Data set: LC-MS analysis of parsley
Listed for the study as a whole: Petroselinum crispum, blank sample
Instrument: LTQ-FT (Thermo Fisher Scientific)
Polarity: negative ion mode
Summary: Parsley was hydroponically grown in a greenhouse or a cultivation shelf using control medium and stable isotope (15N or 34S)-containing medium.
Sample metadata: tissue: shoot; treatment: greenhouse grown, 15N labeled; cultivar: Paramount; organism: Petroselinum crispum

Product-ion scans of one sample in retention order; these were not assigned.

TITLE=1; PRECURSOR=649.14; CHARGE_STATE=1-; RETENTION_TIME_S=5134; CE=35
m/z	Relative intensity
283.48	9
341.20	10
557.57	8
602.34	6
603.32	6
605.26	100
629.13	5
631.23	7

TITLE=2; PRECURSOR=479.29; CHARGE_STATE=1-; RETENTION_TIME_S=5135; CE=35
m/z	Relative intensity
281.28	31
282.29	100

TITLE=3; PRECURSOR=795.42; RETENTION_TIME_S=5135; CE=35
m/z	Relative intensity
253.12	25
291.38	6
309.29	13
327.37	11
545.21	28
559.44	6
633.36	19
651.43	7
713.40	7
730.94	100
731.56	6
748.77	6
749.49	19

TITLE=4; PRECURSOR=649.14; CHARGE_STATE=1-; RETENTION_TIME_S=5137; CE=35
m/z	Relative intensity
491.34	4
605.14	100
629.46	5
630.66	4
631.42	15
632.32	7

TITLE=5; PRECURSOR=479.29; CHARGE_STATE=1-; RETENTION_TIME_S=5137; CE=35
m/z	Relative intensity
281.26	59
282.29	100

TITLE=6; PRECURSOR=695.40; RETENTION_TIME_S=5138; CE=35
m/z	Relative intensity
209.16	10
225.13	10
227.08	9
249.31	7
279.40	9
415.24	15
439.00	5
441.38	20
445.30	16
462.37	12
463.42	18
537.24	16
555.29	5
589.50	4
630.98	100
648.75	4
651.38	9
677.00	12
677.84	9

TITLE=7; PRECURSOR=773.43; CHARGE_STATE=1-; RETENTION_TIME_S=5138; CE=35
m/z	Relative intensity
240.80	28
252.42	5
301.44	7
309.27	11
327.29	11
433.16	4
443.44	8
459.37	9
461.27	6
485.23	14
521.77	5
525.16	6
537.25	31
541.17	27
601.94	9
615.53	14
648.56	11
657.49	5
669.17	34
671.82	11
698.95	6
705.47	42
711.22	16
713.75	6
726.69	19
727.72	32
729.08	100
737.00	20
737.65	10
739.49	13
755.40	12

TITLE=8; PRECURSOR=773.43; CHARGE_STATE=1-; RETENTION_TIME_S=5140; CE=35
m/z	Relative intensity
287.38	12
292.23	27
365.12	12
369.15	9
431.10	15
443.21	25
452.44	21
457.44	18
475.26	9
507.44	17
537.47	100
541.40	23
549.49	18
563.14	9
579.37	11
606.02	14
623.41	29
624.48	10
627.59	30
659.51	12
663.42	19
669.32	15
676.76	12
688.75	25
690.17	17
695.12	16
699.76	36
701.46	21
704.91	13
713.66	32
726.65	25
727.63	35
728.94	70
738.56	10
753.16	10
755.00	57

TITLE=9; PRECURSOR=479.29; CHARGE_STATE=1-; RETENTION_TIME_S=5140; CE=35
m/z	Relative intensity
281.22	54
282.31	100

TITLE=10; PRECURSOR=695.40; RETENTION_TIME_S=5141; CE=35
m/z	Relative intensity
209.14	5
279.44	5
415.32	5
441.27	8
459.41	4
462.17	6
463.26	16
509.50	6
537.57	17
627.44	4
631.00	100
651.44	10
677.01	16

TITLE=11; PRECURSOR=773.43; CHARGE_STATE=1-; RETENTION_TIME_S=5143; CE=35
m/z	Relative intensity
249.14	31
255.41	55
266.06	56
274.89	31
279.30	28
377.24	34
395.13	44
442.10	23
443.45	22
459.34	51
477.38	30
504.31	19
639.24	24
664.64	24
680.11	47
685.33	20
688.24	46
689.43	19
705.70	21
707.17	32
709.45	20
711.03	61
713.43	47
715.63	24
719.11	39
727.34	100
728.95	88
729.63	52
737.34	85
745.78	41
746.94	38
751.85	75
753.07	53
755.18	65
757.00	27
767.59	39

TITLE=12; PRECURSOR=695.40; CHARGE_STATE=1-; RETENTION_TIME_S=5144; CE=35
m/z	Relative intensity
226.89	5
249.42	7
441.39	14
445.36	6
459.34	10
461.23	4
462.36	8
463.43	8
537.31	7
630.97	100
651.52	5
677.08	35

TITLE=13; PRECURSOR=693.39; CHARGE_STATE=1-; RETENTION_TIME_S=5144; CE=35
m/z	Relative intensity
207.01	13
225.04	7
249.32	13
253.16	14
281.36	4
299.07	6
413.43	6
443.22	39
461.28	100
531.26	8
563.13	5
648.68	9
675.46	15

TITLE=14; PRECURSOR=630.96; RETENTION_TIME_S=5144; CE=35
m/z	Relative intensity
219.04	16
255.10	42
269.05	13
279.34	12
281.08	32
301.26	16
307.35	12
319.00	25
331.05	24
359.04	30
365.25	26
380.07	11
380.97	32
389.51	11
397.20	13
431.10	58
454.55	13
460.94	16
462.47	17
481.27	33
512.65	44
525.30	20
530.37	38
538.17	17
553.19	13
561.79	11
562.99	40
567.04	19
568.32	14
584.58	100
587.35	49
588.15	13
594.55	63
600.84	17
612.30	71
613.23	74

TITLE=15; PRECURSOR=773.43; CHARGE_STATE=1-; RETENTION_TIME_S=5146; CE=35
m/z	Relative intensity
281.39	10
283.35	11
404.90	17
414.56	6
430.84	4
441.25	7
443.17	17
443.94	8
480.57	4
516.23	4
563.45	6
581.28	15
603.23	4
605.71	6
630.53	5
637.41	6
642.15	17
681.29	5
691.08	21
700.15	7
706.16	30
715.73	13
727.85	9
728.57	100
729.57	4
730.83	39
737.55	11
754.91	23
756.96	7
769.16	5

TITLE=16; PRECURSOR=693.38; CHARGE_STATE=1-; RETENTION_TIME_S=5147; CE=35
m/z	Relative intensity
207.08	11
225.07	4
249.29	8
299.05	5
413.50	5
443.31	31
457.00	4
461.33	100
462.12	9
634.41	5
646.99	5
675.63	12

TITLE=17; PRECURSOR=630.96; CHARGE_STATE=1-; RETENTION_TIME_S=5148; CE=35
m/z	Relative intensity
184.96	20
223.58	41
269.16	33
280.93	100
305.02	14
323.27	16
331.08	88
336.93	17
343.53	19
350.02	17
356.16	22
381.19	63
425.75	14
431.09	98
472.06	25
486.81	33
522.14	40
532.32	14
545.86	39
553.51	16
554.94	31
557.19	66
558.85	22
562.58	46
563.41	30
566.49	14
569.15	42
583.93	26
585.03	28
586.21	14
587.43	54
591.10	21
594.39	15
598.44	25
612.43	90
613.49	15

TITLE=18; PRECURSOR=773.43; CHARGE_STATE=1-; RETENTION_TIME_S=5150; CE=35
m/z	Relative intensity
293.33	11
405.18	9
416.49	7
437.16	11
443.36	14
444.21	12
478.38	11
481.02	5
481.72	7
491.22	10
508.31	18
536.06	7
538.24	15
571.29	12
592.42	12
604.29	10
606.28	9
615.14	17
645.91	17
678.28	12
690.30	7
696.25	9
696.94	8
700.15	9
706.08	10
710.78	13
716.09	6
726.08	14
727.53	14
728.55	100
729.42	6
730.13	10
736.71	6
737.99	17
755.21	53
756.49	12

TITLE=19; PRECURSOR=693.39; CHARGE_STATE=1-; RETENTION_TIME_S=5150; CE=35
m/z	Relative intensity
207.16	9
225.04	9
249.18	9
253.25	6
277.31	4
407.53	5
413.51	6
443.22	21
461.21	100
646.74	5
648.56	6
675.10	14

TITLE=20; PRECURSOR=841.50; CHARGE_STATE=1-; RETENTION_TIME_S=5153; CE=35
m/z	Relative intensity
281.23	21
393.00	20
403.43	15
424.80	16
463.50	41
473.48	33
487.48	42
511.52	32
521.73	93
527.07	16
561.30	35
589.08	14
591.49	16
609.19	40
647.11	32
665.25	21
703.77	37
716.88	48
736.40	18
737.52	19
741.81	17
755.66	18
757.10	95
781.59	21
789.42	22
796.24	68
797.39	100
799.95	75
804.71	33
807.31	30
809.55	14
811.27	29
823.60	55
824.51	22
826.75	46
841.26	31

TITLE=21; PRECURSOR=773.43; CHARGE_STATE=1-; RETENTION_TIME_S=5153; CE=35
m/z	Relative intensity
444.39	5
446.46	5
534.06	5
544.54	13
608.61	7
678.20	45
686.28	27
690.20	6
696.33	5
710.13	6
721.79	8
724.09	7
728.48	100
731.09	10
734.85	22
738.74	22
755.09	25
756.74	17
757.62	5
773.37	5

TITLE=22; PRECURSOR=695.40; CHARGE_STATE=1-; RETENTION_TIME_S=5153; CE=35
m/z	Relative intensity
227.05	16
230.75	24
249.02	13
253.05	18
267.29	12
279.40	14
281.10	16
325.52	11
379.44	17
394.24	18
433.13	10
434.28	15
435.24	9
439.42	21
441.28	11
442.59	65
459.03	11
459.65	9
537.35	17
538.45	27
539.29	10
552.25	10
581.72	15
603.31	14
606.61	8
613.38	10
628.19	26
631.87	98
635.79	12
650.64	9
652.50	15
653.24	15
660.58	12
677.41	44
678.37	100
695.74	14

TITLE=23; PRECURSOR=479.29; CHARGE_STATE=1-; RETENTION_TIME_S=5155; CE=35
m/z	Relative intensity
281.28	100

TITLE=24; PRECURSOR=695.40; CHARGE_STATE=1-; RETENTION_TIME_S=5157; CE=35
m/z	Relative intensity
249.48	15
255.25	8
264.34	6
265.33	8
280.40	6
303.49	6
353.58	9
390.64	4
407.38	4
415.98	8
432.85	16
441.45	6
442.37	16
445.35	5
460.34	9
464.27	16
501.27	6
504.82	9
531.78	11
534.98	5
537.46	7
539.25	11
545.33	12
563.35	7
577.47	5
616.68	7
632.00	100
636.82	5
650.03	9
652.31	34
660.44	18
677.90	45
678.71	22
680.84	4

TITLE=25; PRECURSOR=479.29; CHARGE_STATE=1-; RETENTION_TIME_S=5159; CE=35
m/z	Relative intensity
281.30	100

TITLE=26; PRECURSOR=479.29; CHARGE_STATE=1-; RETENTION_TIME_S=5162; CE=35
m/z	Relative intensity
281.27	100

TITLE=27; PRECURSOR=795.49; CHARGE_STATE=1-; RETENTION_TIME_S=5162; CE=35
m/z	Relative intensity
249.32	28
250.28	27
253.11	62
291.11	18
309.28	27
310.34	21
327.46	45
328.30	25
464.17	7
466.29	13
484.98	5
485.98	19
518.22	11
537.43	18
545.01	27
546.21	38
560.45	29
563.42	17
564.26	16
631.04	5
634.56	6
659.05	14
660.37	4
662.34	9
708.06	22
711.28	5
730.98	16
731.83	100
735.53	6
750.33	90
760.35	15
765.17	27
778.16	21
779.57	7

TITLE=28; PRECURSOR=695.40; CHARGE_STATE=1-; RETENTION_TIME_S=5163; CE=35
m/z	Relative intensity
209.20	22
250.46	7
279.37	17
280.26	12
359.11	26
415.37	15
417.31	29
421.18	9
439.98	7
442.69	42
445.64	20
452.34	11
458.43	7
463.47	19
464.18	16
481.51	6
526.52	9
538.30	21
539.56	18
540.55	6
568.31	6
571.45	6
577.94	7
592.29	30
614.67	8
630.87	28
631.86	100
636.69	20
649.98	17
651.55	13
654.46	10
660.58	6
677.54	15
678.21	56
679.00	11
688.77	25

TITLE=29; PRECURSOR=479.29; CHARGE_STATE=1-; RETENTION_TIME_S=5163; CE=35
m/z	Relative intensity
281.29	51
282.25	100

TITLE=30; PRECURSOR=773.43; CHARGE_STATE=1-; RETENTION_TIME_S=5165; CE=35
m/z	Relative intensity
239.30	16
279.51	30
283.53	23
393.23	24
425.30	22
443.35	51
477.23	14
498.43	16
507.32	40
536.27	59
541.41	24
589.51	21
604.95	12
621.94	44
636.55	20
640.94	50
675.43	13
676.85	31
681.18	14
689.05	14
694.97	15
695.64	12
700.02	17
704.80	29
715.61	60
721.42	28
726.60	24
727.23	99
729.06	100
729.87	64
730.85	14
732.84	14
737.11	22
755.25	58

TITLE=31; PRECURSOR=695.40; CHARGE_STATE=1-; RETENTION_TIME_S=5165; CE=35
m/z	Relative intensity
209.19	5
249.29	4
253.00	4
279.30	8
415.21	7
441.32	12
463.35	5
537.34	7
631.08	100
651.69	6
653.41	6
676.70	5
677.46	17

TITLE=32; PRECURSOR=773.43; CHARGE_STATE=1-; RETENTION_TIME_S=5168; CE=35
m/z	Relative intensity
256.57	12
257.29	9
279.67	9
284.87	13
293.17	16
301.05	11
333.67	29
341.00	18
391.06	13
399.18	14
424.40	20
479.12	10
495.42	10
499.27	31
535.11	16
553.18	12
587.48	17
628.80	17
632.23	8
642.50	9
676.98	20
683.04	8
685.45	8
689.24	18
692.38	16
699.55	14
700.42	15
705.07	8
705.70	10
709.07	17
713.61	22
726.66	35
727.35	24
729.05	100
737.62	15
755.24	98

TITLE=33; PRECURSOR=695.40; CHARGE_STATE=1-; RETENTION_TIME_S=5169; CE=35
m/z	Relative intensity
441.29	8
537.26	9
630.87	100
635.44	4
676.70	6
677.36	8

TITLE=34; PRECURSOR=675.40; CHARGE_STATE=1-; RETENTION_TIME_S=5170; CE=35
m/z	Relative intensity
215.16	100
279.18	88
395.20	9
477.41	50

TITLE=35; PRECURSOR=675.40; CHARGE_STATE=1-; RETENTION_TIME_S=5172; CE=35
m/z	Relative intensity
215.22	83
279.36	100
413.24	8
477.30	43
654.97	6
657.23	8

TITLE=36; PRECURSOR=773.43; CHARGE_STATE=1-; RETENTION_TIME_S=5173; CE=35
m/z	Relative intensity
249.20	6
275.35	4
277.41	19
286.89	10
313.15	6
381.03	9
398.23	8
412.01	10
431.34	17
455.24	13
491.33	5
522.64	7
536.47	5
537.43	16
554.43	9
561.64	16
573.50	26
647.92	17
657.35	23
658.01	6
667.03	8
668.99	11
694.68	6
705.70	7
708.78	11
709.41	13
712.96	9
723.15	11
727.42	100
729.77	15
731.84	7
735.61	10
737.42	18
753.22	5
755.20	51

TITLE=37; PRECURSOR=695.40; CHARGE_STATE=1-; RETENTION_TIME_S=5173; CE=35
m/z	Relative intensity
279.25	5
415.21	6
537.16	6
630.99	100
659.71	4
676.12	4
677.35	16

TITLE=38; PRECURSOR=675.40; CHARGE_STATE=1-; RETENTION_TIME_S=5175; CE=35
m/z	Relative intensity
215.17	68
279.33	100
477.32	53
657.18	8

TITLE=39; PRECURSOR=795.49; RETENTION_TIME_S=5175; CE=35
m/z	Relative intensity
253.18	9
291.34	6
545.26	8
633.32	4
651.42	9
730.93	100
749.25	26
775.09	4
777.14	5

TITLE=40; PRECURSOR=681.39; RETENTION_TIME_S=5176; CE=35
m/z	Relative intensity
213.28	13
249.14	35
253.18	15
380.99	11
393.14	13
427.52	6
431.17	45
445.48	4
449.11	100
481.29	5
505.62	6
519.28	7
593.67	4
635.66	4
637.25	13
661.98	5
662.90	14
663.53	7
